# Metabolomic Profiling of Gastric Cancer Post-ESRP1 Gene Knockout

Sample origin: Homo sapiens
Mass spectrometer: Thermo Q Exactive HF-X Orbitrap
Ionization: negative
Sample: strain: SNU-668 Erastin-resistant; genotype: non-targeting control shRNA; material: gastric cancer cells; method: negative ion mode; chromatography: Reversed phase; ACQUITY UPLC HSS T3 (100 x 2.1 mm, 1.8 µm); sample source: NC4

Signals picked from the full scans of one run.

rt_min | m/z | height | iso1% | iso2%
0.76 | 426.0353 | 8.1e5 | - | -
0.76 | 231.9990 | 7.4e5 | - | -
0.76 | 482.0087 | 7.3e5 | - | -
0.76 | 448.0172 | 5.9e5 | - | -
0.76 | 258.9965 | 5.5e5 | - | -
0.76 | 400.0056 | 3.9e5 | - | -
0.76 | 315.9810 | 3.3e5 | - | -
0.76 | 606.0443 | 3.0e5 | - | -
0.76 | 224.9472 | 2.9e5 | - | -
0.77 | 162.9561 | 2.9e6 | - | -
0.77 | 225.0622 | 1.0e6 | - | -
0.77 | 404.0532 | 5.9e5 | - | -
0.77 | 304.0784 | 3.4e5 | - | -
0.77 | 388.0138 | 3.4e5 | - | -
0.77 | 253.9813 | 3.4e5 | - | -
0.77 | 344.0320 | 2.0e6 | 21 | -
0.77 | 386.0167 | 8.5e5 | - | -
0.77 | 192.9753 | 6.1e5 | - | -
0.77 | 463.9906 | 5.9e5 | - | -
0.77 | 188.9490 | 3.5e5 | - | -
0.77 | 364.0351 | 3.2e5 | - | -
0.78 | 171.9462 | 5.1e5 | - | -
0.78 | 115.0198 | 4.8e5 | - | -
0.78 | 638.9635 | 3.6e5 | - | -
0.79 | 401.9902 | 6.8e5 | - | -
0.79 | 172.9850 | 4.5e5 | - | -
0.79 | 288.0658 | 2.9e5 | - | -
0.80 | 157.0109 | 2.7e6 | - | -
0.80 | 305.0033 | 3.4e5 | - | -
0.80 | 256.0936 | 2.9e5 | - | -
0.81 | 132.9453 | 2.5e6 | - | -
0.81 | 363.0346 | 6.6e5 | - | -
0.81 | 562.0347 | 3.7e5 | - | -
0.82 | 191.0190 | 1.5e6 | - | -
0.82 | 760.0772 | 5.3e5 | - | -
0.82 | 576.0295 | 3.8e5 | - | -
0.82 | 698.0774 | 3.7e5 | - | -
0.83 | 173.0923 | 6.4e5 | - | -
0.83 | 167.0202 | 3.9e5 | - | -
0.83 | 782.0593 | 3.8e5 | - | -
